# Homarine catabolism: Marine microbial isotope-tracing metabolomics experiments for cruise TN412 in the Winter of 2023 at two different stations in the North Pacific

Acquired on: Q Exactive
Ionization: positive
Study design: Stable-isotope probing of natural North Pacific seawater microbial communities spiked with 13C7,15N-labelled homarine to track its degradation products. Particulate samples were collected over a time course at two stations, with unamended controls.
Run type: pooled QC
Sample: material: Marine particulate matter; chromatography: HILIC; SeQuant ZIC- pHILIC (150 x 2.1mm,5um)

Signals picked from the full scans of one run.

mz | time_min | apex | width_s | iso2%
105.045 | 8.04 | 3.6e4 | 8 | -
67.042 | 8.04 | 3.4e4 | 26 | -
445.165 | 8.06 | 1.1e5 | 25 | -
122.100 | 8.06 | 4.4e4 | 18 | -
209.084 | 8.06 | 4.1e4 | 6 | -
187.058 | 8.06 | 3.5e4 | 6 | -
236.113 | 8.06 | 3.0e4 | 20 | -
89.080 | 8.06 | 2.6e4 | 20 | -
123.103 | 8.07 | 1.3e5 | 15 | -
256.059 | 8.07 | 9.5e4 | 39 | -
227.202 | 8.07 | 3.4e4 | 47 | -
215.077 | 8.09 | 4.1e4 | 72 | -
172.097 | 8.09 | 3.4e4 | 80 | -
102.055 | 8.09 | 3.3e4 | 14 | -
266.007 | 8.09 | 2.4e4 | 16 | -
176.140 | 8.10 | 1.3e5 | 13 | -
193.095 | 8.10 | 1.1e5 | 95 | -
122.094 | 8.10 | 9.7e4 | 11 | -
118.421 | 8.10 | 6.9e4 | 9 | -
117.754 | 8.10 | 6.7e4 | 13 | -
109.102 | 8.10 | 3.0e4 | 53 | -
242.150 | 8.12 | 1.6e5 | 16 | -
180.052 | 8.12 | 6.0e4 | 14 | -
215.088 | 8.12 | 4.8e4 | 23 | -
118.182 | 8.12 | 4.0e4 | 12 | -
315.301 | 8.12 | 4.0e4 | 18 | -
105.045 | 8.12 | 3.1e4 | 5 | -
181.123 | 8.12 | 2.9e4 | 12 | -
141.066 | 8.13 | 1.7e5 | 12 | -
183.077 | 8.13 | 1.3e5 | 15 | -
121.090 | 8.13 | 7.1e4 | 11 | -
222.134 | 8.13 | 6.3e4 | 19 | -
329.280 | 8.15 | 4.0e4 | 9 | -
133.106 | 8.15 | 3.8e4 | 11 | -
112.421 | 8.15 | 3.7e4 | 27 | -
87.092 | 8.16 | 2.0e5 | 4 | -
64.017 | 8.16 | 1.8e5 | 4 | -
141.114 | 8.16 | 1.5e5 | 4 | -
101.072 | 8.16 | 8.3e4 | 5 | -
133.072 | 8.18 | 9.8e4 | 9 | -
355.934 | 8.19 | 4.8e4 | 29 | -
199.170 | 8.19 | 3.0e4 | 25 | -
228.123 | 8.19 | 2.6e4 | 12 | -
242.223 | 8.19 | 2.3e4 | 16 | -
124.087 | 8.21 | 2.0e5 | 9 | -
157.097 | 8.21 | 1.6e5 | 17 | -
268.104 | 8.21 | 6.4e4 | 14 | -
150.027 | 8.21 | 3.0e4 | 30 | -
152.057 | 8.22 | 1.2e5 | 12 | -
362.024 | 8.22 | 7.8e4 | 23 | -
290.086 | 8.22 | 4.1e4 | 10 | -
384.359 | 8.22 | 2.4e4 | 23 | -
226.180 | 8.24 | 3.3e4 | 14 | -
270.149 | 8.24 | 2.4e4 | 6 | -
112.201 | 8.24 | 2.2e4 | 17 | -
317.998 | 8.26 | 2.6e4 | 11 | -
98.985 | 8.26 | 2.6e4 | 15 | -
191.111 | 8.27 | 5.8e4 | 21 | -
166.050 | 8.29 | 4.2e4 | 95 | -
166.108 | 8.30 | 6.5e4 | 16 | -
244.118 | 8.32 | 2.7e4 | 12 | -
174.113 | 8.32 | 2.4e4 | 6 | -
356.192 | 8.33 | 3.8e4 | 12 | -
164.067 | 8.35 | 2.9e4 | 6 | -
230.140 | 8.35 | 2.8e4 | 9 | -
164.092 | 8.35 | 2.6e4 | 23 | -
133.032 | 8.36 | 5.6e4 | 17 | -
176.092 | 8.36 | 5.1e4 | 17 | -
195.996 | 8.36 | 4.7e4 | 18 | -
193.021 | 8.36 | 3.3e4 | 15 | -
173.129 | 8.38 | 1.9e5 | 19 | -
382.130 | 8.38 | 3.2e4 | 11 | -
164.137 | 8.38 | 2.5e4 | 24 | -
402.016 | 8.39 | 3.5e4 | 24 | -
338.056 | 8.39 | 3.0e4 | 15 | -
84.045 | 8.39 | 3.0e4 | 39 | -
171.138 | 8.39 | 2.9e4 | 41 | -
187.144 | 8.39 | 2.6e4 | 9 | -
219.048 | 8.39 | 2.3e4 | 26 | -
69.045 | 8.41 | 1.4e5 | 6 | -
230.248 | 8.41 | 4.0e4 | 38 | -
357.099 | 8.41 | 3.0e4 | 43 | -
130.050 | 8.42 | 1.9e5 | 13 | -
316.189 | 8.42 | 5.2e4 | 9 | -
257.267 | 8.42 | 3.2e4 | 18 | -
355.368 | 8.42 | 2.6e4 | 17 | -
196.081 | 8.42 | 2.2e4 | 10 | -
343.296 | 8.44 | 3.8e4 | 97 | -
138.043 | 8.44 | 3.1e4 | 8 | -
60.065 | 8.46 | 2.1e5 | 6 | -
109.076 | 8.46 | 2.0e5 | 4 | -
118.062 | 8.46 | 2.0e5 | 9 | -
217.105 | 8.46 | 2.0e5 | 4 | -
126.066 | 8.46 | 1.9e5 | 4 | -
81.045 | 8.46 | 1.7e5 | 53 | -
60.056 | 8.46 | 1.7e5 | 6 | -
130.123 | 8.46 | 1.6e5 | 6 | -
213.931 | 8.46 | 1.5e5 | 5 | -
136.062 | 8.46 | 1.5e5 | 6 | -
91.051 | 8.46 | 1.3e5 | 4 | -
195.123 | 8.46 | 1.3e5 | 4 | -
100.040 | 8.46 | 1.3e5 | 6 | -
144.102 | 8.46 | 1.3e5 | 5 | -
143.082 | 8.46 | 1.2e5 | 7 | -
164.921 | 8.46 | 1.2e5 | 4 | -
70.066 | 8.46 | 1.2e5 | 19 | -
125.108 | 8.46 | 1.2e5 | 25 | -
112.051 | 8.46 | 1.1e5 | 11 | -
119.082 | 8.46 | 1.1e5 | 5 | -
114.128 | 8.46 | 1.1e5 | 4 | -
138.066 | 8.46 | 1.0e5 | 5 | -
139.123 | 8.46 | 1.0e5 | 4 | -
202.922 | 8.46 | 1.0e5 | 4 | -
115.123 | 8.46 | 9.6e4 | 11 | -
162.929 | 8.46 | 9.5e4 | 4 | -
160.108 | 8.46 | 9.4e4 | 6 | -
152.071 | 8.46 | 9.2e4 | 6 | -
88.051 | 8.46 | 8.9e4 | 4 | -
89.108 | 8.46 | 8.4e4 | 57 | -
122.072 | 8.46 | 7.9e4 | 8 | -
131.118 | 8.46 | 7.9e4 | 6 | -
110.072 | 8.46 | 7.3e4 | 11 | -
89.035 | 8.46 | 7.0e4 | 5 | -
172.109 | 8.46 | 6.9e4 | 6 | -
239.149 | 8.46 | 6.8e4 | 8 | -
152.047 | 8.46 | 6.7e4 | 62 | -
161.092 | 8.46 | 6.5e4 | 15 | -
170.129 | 8.46 | 6.5e4 | 7 | -
123.056 | 8.46 | 6.5e4 | 7 | -
186.124 | 8.46 | 6.2e4 | 6 | -
165.114 | 8.46 | 6.0e4 | 8 | -
128.071 | 8.46 | 5.8e4 | 14 | -
114.055 | 8.46 | 5.8e4 | 7 | -
198.124 | 8.46 | 5.7e4 | 4 | -
154.059 | 8.46 | 5.7e4 | 10 | -
213.094 | 8.46 | 5.6e4 | 11 | -
153.139 | 8.46 | 5.3e4 | 20 | -
183.160 | 8.46 | 5.2e4 | 5 | -
92.071 | 8.46 | 5.0e4 | 6 | -
245.096 | 8.46 | 4.6e4 | 38 | -
187.108 | 8.46 | 4.6e4 | 10 | -
166.086 | 8.46 | 4.5e4 | 6 | -
84.056 | 8.46 | 4.5e4 | 10 | -
167.154 | 8.46 | 4.4e4 | 5 | -
112.076 | 8.46 | 4.3e4 | 5 | -
60.058 | 8.46 | 4.1e4 | 14 | -
251.223 | 8.46 | 4.1e4 | 8 | -
188.128 | 8.46 | 3.8e4 | 11 | -
151.097 | 8.46 | 3.6e4 | 13 | -
82.066 | 8.46 | 3.6e4 | 27 | -
195.088 | 8.46 | 3.6e4 | 63 | -
282.030 | 8.46 | 3.6e4 | 22 | -
190.050 | 8.46 | 3.4e4 | 19 | -
216.067 | 8.46 | 3.2e4 | 20 | -
291.070 | 8.47 | 1.5e5 | 17 | -
269.088 | 8.47 | 4.3e4 | 11 | -
137.046 | 8.49 | 2.1e5 | 16 | -
89.060 | 8.49 | 2.7e4 | 48 | -
382.058 | 8.49 | 2.6e4 | 14 | -
146.081 | 8.50 | 3.3e4 | 38 | -
335.978 | 8.52 | 5.3e4 | 30 | -
82.053 | 8.53 | 2.4e4 | 24 | -
189.123 | 8.53 | 2.2e4 | 14 | -
113.000 | 8.55 | 6.1e4 | 11 | -
96.056 | 8.55 | 3.1e4 | 9 | -
67.042 | 8.55 | 2.8e4 | 8 | -
315.301 | 8.55 | 2.7e4 | 8 | -
112.062 | 8.56 | 5.5e4 | 18 | -
159.157 | 8.56 | 4.6e4 | 32 | -
123.021 | 8.56 | 4.2e4 | 12 | -
105.045 | 8.56 | 3.2e4 | 10 | -
163.013 | 8.58 | 3.9e4 | 11 | -
122.097 | 8.58 | 2.9e4 | 10 | -
201.025 | 8.59 | 3.6e4 | 14 | -
315.159 | 8.59 | 3.2e4 | 18 | -
266.007 | 8.59 | 2.2e4 | 8 | -
205.097 | 8.61 | 6.9e4 | 18 | -
339.621 | 8.61 | 3.4e4 | 18 | -
188.071 | 8.62 | 8.7e4 | 15 | -
184.995 | 8.62 | 4.1e4 | 11 | -
189.074 | 8.62 | 2.4e4 | 10 | -
148.039 | 8.64 | 3.7e4 | 29 | -
225.079 | 8.64 | 3.7e4 | 15 | -
450.250 | 8.64 | 2.5e4 | 6 | -
231.134 | 8.64 | 2.3e4 | 4 | -
105.074 | 8.65 | 1.3e5 | 95 | -
338.056 | 8.65 | 4.5e4 | 24 | -
446.169 | 8.65 | 3.2e4 | 12 | -
66.035 | 8.65 | 2.5e4 | 21 | -
341.037 | 8.65 | 2.5e4 | 14 | -
347.145 | 8.67 | 9.7e4 | 17 | -
176.128 | 8.67 | 7.6e4 | 13 | -
105.068 | 8.67 | 2.3e4 | 10 | -
60.058 | 8.69 | 3.0e4 | 8 | -
200.165 | 8.69 | 2.5e4 | 12 | -
384.359 | 8.69 | 2.5e4 | 6 | -
188.038 | 8.70 | 2.6e4 | 11 | -
80.948 | 8.70 | 2.3e4 | 5 | -
72.045 | 8.70 | 2.3e4 | 21 | -
186.113 | 8.72 | 1.8e5 | 13 | -
140.107 | 8.72 | 3.8e4 | 102 | -
238.111 | 8.72 | 2.7e4 | 10 | -
340.348 | 8.72 | 2.5e4 | 20 | -
315.301 | 8.72 | 2.5e4 | 38 | -
186.186 | 8.72 | 2.3e4 | 12 | -
219.048 | 8.73 | 2.5e4 | 18 | -
188.027 | 8.75 | 4.4e4 | 41 | -
340.041 | 8.75 | 3.9e4 | 6 | -
492.324 | 8.76 | 3.3e4 | 37 | -
215.102 | 8.76 | 2.3e4 | 12 | -
170.129 | 8.78 | 2.9e4 | 15 | -
170.027 | 8.78 | 2.5e4 | 23 | -
385.102 | 8.78 | 2.4e4 | 7 | -
445.165 | 8.79 | 1.2e5 | 26 | -
89.108 | 8.79 | 6.6e4 | 24 | -
227.200 | 8.79 | 2.9e4 | 34 | -
111.044 | 8.79 | 2.7e4 | 34 | -
107.086 | 8.79 | 2.3e4 | 9 | -
112.051 | 8.82 | 2.0e5 | 8 | -
244.093 | 8.82 | 8.6e4 | 12 | -
126.053 | 8.82 | 3.2e4 | 48 | -
251.223 | 8.82 | 2.7e4 | 22 | -
189.123 | 8.82 | 2.7e4 | 19 | -
282.030 | 8.82 | 2.7e4 | 10 | -
270.148 | 8.82 | 2.5e4 | 22 | -
252.049 | 8.82 | 2.4e4 | 18 | -
143.082 | 8.84 | 1.5e5 | 14 | -
266.075 | 8.84 | 8.6e4 | 11 | -
105.045 | 8.84 | 3.7e4 | 9 | -
226.031 | 8.84 | 2.6e4 | 10 | -
131.118 | 8.84 | 2.4e4 | 18 | -
139.988 | 8.84 | 2.2e4 | 11 | -
185.092 | 8.85 | 8.6e4 | 15 | -
60.057 | 8.87 | 2.5e4 | 15 | -
199.169 | 8.87 | 2.5e4 | 17 | -
144.102 | 8.87 | 2.3e4 | 6 | -
274.910 | 8.89 | 2.0e5 | 4 | -
111.092 | 8.89 | 1.4e5 | 4 | -
141.114 | 8.89 | 1.2e5 | 5 | -
97.077 | 8.89 | 1.1e5 | 5 | -
101.071 | 8.89 | 1.0e5 | 4 | -
340.882 | 8.89 | 8.8e4 | 3 | -
76.076 | 8.89 | 7.2e4 | 7 | -
69.045 | 8.89 | 6.7e4 | 6 | -
117.103 | 8.89 | 6.5e4 | 5 | -
296.918 | 8.89 | 6.5e4 | 6 | -
73.077 | 8.89 | 6.5e4 | 6 | -
85.077 | 8.89 | 6.1e4 | 6 | -
117.066 | 8.89 | 5.7e4 | 6 | -
174.113 | 8.89 | 5.1e4 | 17 | -
201.196 | 8.89 | 4.1e4 | 25 | -
109.076 | 8.89 | 3.5e4 | 7 | -
212.936 | 8.89 | 3.3e4 | 7 | -
80.949 | 8.89 | 3.2e4 | 6 | -
113.071 | 8.89 | 3.2e4 | 7 | -
127.087 | 8.89 | 3.0e4 | 6 | -
402.016 | 8.89 | 2.5e4 | 6 | -
183.161 | 8.89 | 2.5e4 | 4 | -
99.092 | 8.89 | 2.3e4 | 24 | -
163.098 | 8.90 | 1.2e5 | 18 | -
176.105 | 8.90 | 8.2e4 | 19 | -
95.050 | 8.90 | 6.3e4 | 86 | -
356.192 | 8.90 | 5.5e4 | 7 | -
179.121 | 8.90 | 4.4e4 | 11 | -
163.076 | 8.90 | 3.6e4 | 55 | -
176.111 | 8.90 | 3.5e4 | 17 | -
91.051 | 8.90 | 2.6e4 | 12 | -
245.150 | 8.90 | 2.3e4 | 18 | -
122.071 | 8.90 | 2.3e4 | 8 | -
221.084 | 8.92 | 3.2e4 | 17 | -
226.180 | 8.92 | 2.8e4 | 18 | -
179.115 | 8.93 | 2.8e4 | 12 | -
209.084 | 8.95 | 1.6e5 | 13 | -
180.125 | 8.95 | 1.3e5 | 17 | -
180.118 | 8.95 | 3.8e4 | 20 | -
151.097 | 8.95 | 3.5e4 | 29 | -
178.118 | 8.95 | 2.5e4 | 17 | -
123.021 | 8.96 | 3.9e4 | 21 | -
184.995 | 8.96 | 3.2e4 | 15 | -
198.112 | 8.96 | 2.8e4 | 10 | -
181.122 | 8.98 | 2.0e5 | 18 | -
158.081 | 8.98 | 1.5e5 | 18 | -
506.040 | 8.98 | 3.8e4 | 63 | -
150.027 | 8.98 | 3.2e4 | 97 | -
73.066 | 8.98 | 3.1e4 | 50 | -
290.035 | 8.98 | 2.7e4 | 16 | -
154.086 | 8.98 | 2.7e4 | 10 | -
112.421 | 8.98 | 2.5e4 | 7 | -
163.110 | 8.99 | 3.5e4 | 9 | -
163.013 | 8.99 | 3.2e4 | 13 | -
120.066 | 8.99 | 2.9e4 | 38 | -
127.050 | 8.99 | 2.8e4 | 10 | -
285.145 | 9.01 | 2.0e5 | 16 | -
110.035 | 9.01 | 4.6e4 | 11 | -
359.122 | 9.01 | 3.3e4 | 14 | -
292.036 | 9.01 | 2.7e4 | 30 | -
175.036 | 9.02 | 1.5e5 | 13 | -
339.621 | 9.02 | 2.7e4 | 7 | -
146.118 | 9.04 | 2.1e5 | 12 | -
405.200 | 9.04 | 3.3e4 | 58 | -
128.082 | 9.04 | 3.3e4 | 15 | -
197.115 | 9.05 | 1.2e5 | 13 | -
135.030 | 9.05 | 9.7e4 | 10 | -
196.021 | 9.05 | 9.5e4 | 12 | -
218.003 | 9.05 | 5.9e4 | 12 | -
77.039 | 9.05 | 3.1e4 | 39 | -
137.984 | 9.05 | 2.2e4 | 5 | -
325.088 | 9.07 | 2.0e5 | 9 | -
237.153 | 9.07 | 1.9e5 | 13 | -
255.120 | 9.07 | 8.8e4 | 14 | -
385.127 | 9.07 | 5.3e4 | 14 | -
206.139 | 9.07 | 3.9e4 | 23 | -
144.102 | 9.07 | 2.8e4 | 7 | -
82.053 | 9.07 | 2.5e4 | 24 | -
215.065 | 9.08 | 7.0e4 | 12 | -
357.099 | 9.08 | 2.6e4 | 7 | -
98.985 | 9.10 | 2.3e4 | 50 | -
168.069 | 9.12 | 2.0e5 | 12 | -
190.051 | 9.12 | 6.1e4 | 9 | -
237.146 | 9.12 | 5.5e4 | 14 | -
122.081 | 9.12 | 3.9e4 | 12 | -
105.045 | 9.12 | 3.7e4 | 20 | -
112.025 | 9.12 | 2.7e4 | 111 | -
423.183 | 9.13 | 3.0e4 | 63 | -
199.170 | 9.15 | 3.2e4 | 49 | -
73.065 | 9.15 | 2.8e4 | 17 | -
315.159 | 9.15 | 2.6e4 | 16 | -
166.975 | 9.16 | 1.2e5 | 59 | -
467.147 | 9.16 | 3.7e4 | 46 | -
282.030 | 9.16 | 2.6e4 | 14 | -
189.124 | 9.18 | 5.2e4 | 10 | -
122.032 | 9.18 | 4.7e4 | 13 | -
67.042 | 9.18 | 2.8e4 | 47 | -
250.094 | 9.18 | 2.7e4 | 8 | -
274.910 | 9.19 | 1.4e5 | 4 | -
340.882 | 9.19 | 5.2e4 | 6 | -
402.016 | 9.19 | 3.3e4 | 22 | -
212.033 | 9.21 | 1.8e5 | 132 | -
173.092 | 9.21 | 1.6e5 | 13 | -
267.120 | 9.22 | 2.8e4 | 8 | -
172.110 | 9.22 | 2.3e4 | 17 | -
144.928 | 9.24 | 1.0e5 | 129 | -
252.025 | 9.24 | 7.3e4 | 58 | -
272.134 | 9.24 | 5.7e4 | 10 | -
357.099 | 9.24 | 3.5e4 | 17 | -
60.058 | 9.24 | 3.2e4 | 6 | -
148.051 | 9.24 | 3.0e4 | 7 | -
290.035 | 9.24 | 2.9e4 | 10 | -
405.199 | 9.24 | 2.8e4 | 15 | -
149.060 | 9.24 | 2.2e4 | 6 | -
166.086 | 9.25 | 8.5e4 | 10 | -
129.103 | 9.25 | 6.9e4 | 12 | -
125.108 | 9.25 | 6.9e4 | 63 | -
168.102 | 9.25 | 3.7e4 | 12 | -
355.369 | 9.25 | 2.8e4 | 14 | -
164.067 | 9.25 | 2.4e4 | 17 | -
488.178 | 9.27 | 1.6e5 | 10 | -
235.081 | 9.27 | 1.4e5 | 63 | -
188.055 | 9.27 | 7.8e4 | 13 | -
96.958 | 9.27 | 3.7e4 | 12 | -
227.086 | 9.27 | 3.7e4 | 7 | -
293.064 | 9.27 | 3.5e4 | 11 | -
167.070 | 9.27 | 3.4e4 | 9 | -
213.124 | 9.27 | 3.2e4 | 28 | -
105.045 | 9.27 | 2.8e4 | 6 | -
63.064 | 9.27 | 2.5e4 | 38 | -
228.123 | 9.27 | 2.4e4 | 22 | -
82.053 | 9.27 | 2.3e4 | 27 | -
359.123 | 9.28 | 2.3e4 | 7 | -
226.053 | 9.30 | 3.1e4 | 50 | -
315.159 | 9.30 | 2.9e4 | 21 | -
84.081 | 9.30 | 2.4e4 | 12 | -
354.099 | 9.31 | 5.1e4 | 14 | -
299.071 | 9.31 | 4.0e4 | 10 | -
368.067 | 9.31 | 3.4e4 | 17 | -
148.035 | 9.31 | 3.1e4 | 18 | -
130.050 | 9.31 | 2.9e4 | 17 | -
191.074 | 9.33 | 2.4e4 | 6 | -
213.094 | 9.35 | 7.0e4 | 87 | -
257.153 | 9.35 | 5.7e4 | 9 | -
199.181 | 9.35 | 3.7e4 | 85 | -
226.180 | 9.35 | 3.4e4 | 53 | -
111.081 | 9.35 | 2.2e4 | 18 | -
227.200 | 9.38 | 2.5e4 | 11 | -
228.134 | 9.39 | 6.8e4 | 13 | -
122.097 | 9.39 | 3.4e4 | 36 | -
206.103 | 9.39 | 3.4e4 | 12 | -
164.149 | 9.39 | 2.9e4 | 11 | -
87.064 | 9.39 | 2.5e4 | 27 | -
153.091 | 9.39 | 2.4e4 | 10 | -
152.047 | 9.41 | 5.0e4 | 33 | -
209.148 | 9.41 | 3.9e4 | 11 | -
232.127 | 9.41 | 3.3e4 | 7 | -
119.084 | 9.41 | 3.1e4 | 12 | -
89.060 | 9.41 | 3.0e4 | 38 | -
215.077 | 9.41 | 2.9e4 | 13 | -
187.108 | 9.41 | 2.6e4 | 18 | -
106.075 | 9.41 | 2.4e4 | 11 | -
165.152 | 9.42 | 9.1e4 | 12 | -
224.095 | 9.42 | 4.6e4 | 19 | -
